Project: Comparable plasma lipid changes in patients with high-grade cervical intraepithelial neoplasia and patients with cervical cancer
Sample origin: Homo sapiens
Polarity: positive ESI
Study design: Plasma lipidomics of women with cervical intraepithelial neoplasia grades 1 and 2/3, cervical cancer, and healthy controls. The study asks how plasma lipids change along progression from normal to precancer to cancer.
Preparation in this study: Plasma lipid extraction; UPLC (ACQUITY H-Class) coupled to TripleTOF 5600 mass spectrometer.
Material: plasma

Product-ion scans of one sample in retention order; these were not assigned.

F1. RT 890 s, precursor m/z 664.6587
369.345:279 369.356:279 370.350:347 664.654:972 664.661:999 664.668:986

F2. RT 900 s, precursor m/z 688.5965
59.060:54 688.589:999 688.597:671

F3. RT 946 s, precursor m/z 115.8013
72.082:45 74.098:999

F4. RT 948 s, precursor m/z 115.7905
72.082:46 74.098:999

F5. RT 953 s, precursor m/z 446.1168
59.061:756 429.387:487 430.096:756 446.115:999

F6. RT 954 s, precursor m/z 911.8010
911.612:106 911.659:106 911.693:140 911.719:106 911.736:177 911.748:177 911.766:389 911.778:648 911.791:999 911.804:750 911.821:569 911.838:283 911.847:245 911.859:174 911.889:112 911.983:68 912.192:106

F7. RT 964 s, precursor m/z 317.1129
256.964:82 300.298:82 317.110:457 317.115:999

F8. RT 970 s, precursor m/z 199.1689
69.078:378 98.976:378 111.118:500 157.106:244 157.973:244 157.978:378 158.012:865 158.017:999

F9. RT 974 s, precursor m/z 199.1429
69.076:378 98.979:378 111.113:378 111.116:500 157.093:244 157.976:244 158.005:244 158.008:865 158.012:999 158.017:743 171.115:244 199.141:999

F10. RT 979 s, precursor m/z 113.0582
56.050:54 58.069:54 67.059:54 68.015:54 69.033:109 69.040:109 69.051:54 69.060:54 70.074:54 113.056:554 113.060:999

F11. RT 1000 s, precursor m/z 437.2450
88.112:175 377.116:272 377.198:272 377.204:272 379.215:175 437.240:999 437.246:990

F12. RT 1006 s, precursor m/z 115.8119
72.080:41 72.086:42 74.098:999

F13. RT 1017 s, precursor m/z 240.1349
127.086:223 137.995:109 178.116:109 180.020:223 180.029:277 180.979:168 180.998:168 198.090:168 240.133:999

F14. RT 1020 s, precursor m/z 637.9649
629.467:154 637.964:999

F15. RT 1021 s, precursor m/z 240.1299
85.044:244 127.081:378 127.086:500 180.024:244 180.973:378 180.994:244 181.169:244 198.116:378 240.126:999

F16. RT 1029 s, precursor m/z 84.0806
84.042:87 84.058:87 84.077:437 84.082:999 84.089:258 84.111:42

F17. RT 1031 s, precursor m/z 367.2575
88.112:999 88.115:601 89.111:117 89.113:203 89.116:281 367.257:757 367.262:913

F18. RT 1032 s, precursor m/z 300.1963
89.063:93 133.087:93 177.116:93 182.022:93 283.163:574 283.170:999 283.180:621 283.185:285 283.189:191 283.268:47 300.200:714

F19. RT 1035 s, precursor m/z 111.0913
55.061:49 56.057:49 68.051:49 69.068:49 70.066:98 83.058:152 83.090:49 95.063:49 96.069:49 99.005:49 111.089:548 111.092:999

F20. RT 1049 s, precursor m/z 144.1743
59.061:98 60.048:201 85.086:98 102.089:201 102.092:201 102.096:299 126.022:98 144.172:651 144.177:999

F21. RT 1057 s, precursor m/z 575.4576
59.062:294 493.247:294 575.465:999

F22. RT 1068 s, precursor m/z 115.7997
72.084:42 74.099:999

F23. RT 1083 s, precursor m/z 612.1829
128.951:54 221.088:54 223.080:54 297.088:54 357.055:54 357.069:109 417.034:54 425.845:54 467.358:54 482.889:54 610.365:54 612.182:999 612.192:777

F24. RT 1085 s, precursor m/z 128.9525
60.084:36 61.974:36 84.081:72 84.966:72 85.000:36 85.080:36 86.103:36 86.112:36 87.054:112 128.951:702 128.955:999

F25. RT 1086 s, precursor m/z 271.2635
57.074:47 115.079:47 121.100:47 123.969:47 128.951:47 271.264:999

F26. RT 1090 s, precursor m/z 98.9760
54.035:36 54.991:146 58.069:181 72.044:71 98.974:405 98.977:999

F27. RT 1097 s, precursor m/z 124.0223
80.011:122 82.998:500 83.000:621 83.004:244 83.058:378 84.924:122 101.004:122 106.037:122 106.064:122 111.001:122 122.102:122 124.021:621 124.024:999

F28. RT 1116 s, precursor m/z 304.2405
111.111:211 111.115:436 111.118:436 113.055:366 113.060:717 199.166:999 199.172:436 287.142:281 287.151:366 287.221:577

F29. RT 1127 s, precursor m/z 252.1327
210.157:666 252.133:999

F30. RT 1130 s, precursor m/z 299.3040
59.070:164 241.196:328 281.210:164 281.245:164 282.151:164 283.037:164 299.302:999

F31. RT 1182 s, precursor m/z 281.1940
149.021:648 150.022:540 150.030:648 151.024:729 151.031:999 206.087:540 207.086:540 207.092:648 236.938:459
